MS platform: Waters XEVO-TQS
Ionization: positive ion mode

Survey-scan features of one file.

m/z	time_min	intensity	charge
135.895	3.80	1.3e8	-
135.767	3.80	1.3e8	-
136.215	3.80	1.3e8	-
135.703	3.80	1.3e8	-
136.279	3.80	1.0e8	-
135.639	3.80	1.0e8	-
135.575	3.80	8.5e7	-
136.343	3.80	5.7e7	-
135.511	3.80	4.2e7	-
136.407	3.80	2.2e7	-
122.070	3.80	1.4e7	-
121.878	3.80	1.3e7	-
121.942	3.80	1.3e7	-
121.814	3.80	1.2e7	-
137.047	3.80	1.2e7	-
122.198	3.80	1.1e7	-
374.698	3.80	1.1e7	-
136.727	3.80	1.1e7	-
375.146	3.80	1.0e7	-
139.607	3.90	2.7e7	-
180.826	3.90	2.5e7	-
181.082	3.90	2.4e7	-
180.698	3.90	2.0e7	-
139.863	3.96	3.6e7	-
139.927	3.96	3.3e7	-
139.991	3.96	3.2e7	-
140.119	3.96	2.9e7	-
139.671	3.96	2.8e7	-
180.890	3.96	2.6e7	-
181.018	3.96	2.4e7	-
180.954	3.96	2.4e7	-
180.762	3.96	2.2e7	-
181.146	3.96	2.0e7	-
140.247	3.96	1.7e7	-
180.506	3.96	1.4e7	-
193.948	4.06	3.0e7	-
194.140	4.06	3.0e7	-
194.012	4.06	2.7e7	-
193.884	4.06	2.7e7	-
194.204	4.06	2.7e7	-
194.076	4.06	2.6e7	-
193.820	4.06	2.6e7	-
194.268	4.06	2.4e7	-
193.691	4.06	2.1e7	-
193.755	4.06	2.0e7	-
193.628	4.06	2.0e7	-
194.332	4.06	1.7e7	-
193.564	4.06	1.2e7	-
135.895	4.22	4.2e7	-
374.954	4.22	1.1e7	-
136.215	4.27	3.1e7	-
136.343	4.27	1.3e7	-
264.737	4.38	9.8e6	-
144.792	4.38	9.4e6	-
347.880	4.43	1.1e8	-
348.008	4.43	1.0e8	-
347.752	4.43	9.9e7	-
348.072	4.43	9.0e7	-
347.688	4.43	8.5e7	-
348.136	4.43	8.0e7	-
348.264	4.43	5.4e7	-
136.087	4.43	4.5e7	-
135.959	4.43	4.2e7	-
136.151	4.43	3.9e7	-
135.831	4.43	3.8e7	-
135.767	4.43	3.6e7	-
135.703	4.43	3.3e7	-
135.575	4.43	2.8e7	-
135.639	4.43	2.8e7	-
136.279	4.43	2.5e7	-
348.840	4.43	1.5e7	-
386.027	4.43	1.4e7	-
385.963	4.43	1.3e7	-
386.219	4.43	1.1e7	-
144.728	4.43	9.2e6	-
136.023	4.48	3.9e7	-
386.091	4.48	1.5e7	-
385.771	4.48	1.3e7	-
385.899	4.48	1.2e7	-
385.707	4.48	1.2e7	-
247.008	4.54	1.0e7	-
374.570	4.54	8.9e6	-
246.816	4.54	8.8e6	-
345.000	4.59	1.4e7	-
345.064	4.59	1.4e7	-
344.808	4.59	1.2e7	-
344.744	4.59	1.2e7	-
344.872	4.59	1.2e7	-
345.128	4.59	1.2e7	-
344.936	4.59	1.1e7	-
344.616	4.59	1.1e7	-
246.944	4.59	1.1e7	-
144.856	4.59	1.0e7	-
345.192	4.59	1.0e7	-
344.680	4.59	9.9e6	-
246.688	4.59	9.5e6	-
247.200	4.59	9.4e6	-
246.880	4.59	9.3e6	-
247.136	4.59	8.9e6	-
128.790	4.68	1.6e7	-
